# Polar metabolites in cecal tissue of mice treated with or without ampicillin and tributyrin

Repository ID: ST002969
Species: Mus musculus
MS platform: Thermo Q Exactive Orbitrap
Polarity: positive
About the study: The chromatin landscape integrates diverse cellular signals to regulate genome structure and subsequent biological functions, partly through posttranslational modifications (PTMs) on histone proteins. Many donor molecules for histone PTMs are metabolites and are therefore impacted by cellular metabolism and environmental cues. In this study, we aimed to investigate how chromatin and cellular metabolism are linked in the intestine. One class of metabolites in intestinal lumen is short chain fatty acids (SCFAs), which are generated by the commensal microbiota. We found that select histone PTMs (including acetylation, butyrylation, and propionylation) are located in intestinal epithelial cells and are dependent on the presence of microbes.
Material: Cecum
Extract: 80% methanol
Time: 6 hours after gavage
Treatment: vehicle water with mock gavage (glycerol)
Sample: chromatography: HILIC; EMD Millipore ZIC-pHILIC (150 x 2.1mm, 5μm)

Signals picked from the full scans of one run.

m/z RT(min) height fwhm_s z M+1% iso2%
294.155 10.12 9.3e4 34 - - -
197.092 10.12 8.8e4 19 - - -
262.069 10.12 8.6e4 15 - - -
172.181 10.12 7.2e4 44 - - -
342.202 10.12 6.6e4 58 - - -
163.073 10.12 5.8e4 13 - - -
198.076 10.12 5.1e4 23 - - -
149.117 10.12 4.5e4 27 - - -
72.044 10.12 4.4e4 31 - - -
446.196 10.13 7.3e5 27 1 22 4
675.294 10.13 5.9e4 31 1 35 10
160.133 10.16 4.5e5 13 1 10 -
95.060 10.16 1.8e5 83 - - -
193.097 10.16 1.5e5 21 - - -
120.065 10.16 1.5e5 46 - - -
244.079 10.16 1.4e5 17 - - -
430.157 10.16 7.9e4 13 - - -
198.087 10.16 7.7e4 15 - - -
142.123 10.16 7.0e4 86 - - -
142.069 10.16 6.7e4 15 - - -
278.223 10.16 6.0e4 50 - - -
209.069 10.16 5.5e4 33 - - -
232.118 10.16 5.3e4 23 - - -
156.077 10.16 5.0e4 27 - - -
141.091 10.16 4.6e4 38 - - -
486.189 10.16 2.4e5 33 - - -
132.066 10.19 3.5e5 21 - - -
113.107 10.19 3.3e5 19 - - -
246.134 10.19 2.1e5 21 - - -
130.142 10.19 6.8e4 27 - - -
193.134 10.19 5.0e4 33 - - -
264.098 10.19 4.9e4 19 - - -
464.207 10.19 4.6e5 34 1 22 3
697.276 10.19 6.4e4 33 1 34 12
114.055 10.22 4.8e5 25 - - -
120.102 10.22 6.5e4 21 - - -
186.087 10.25 1.2e5 17 - - -
117.102 10.25 9.0e4 98 - - -
245.161 10.25 7.1e4 19 - - -
78.956 10.25 4.4e4 19 - - -
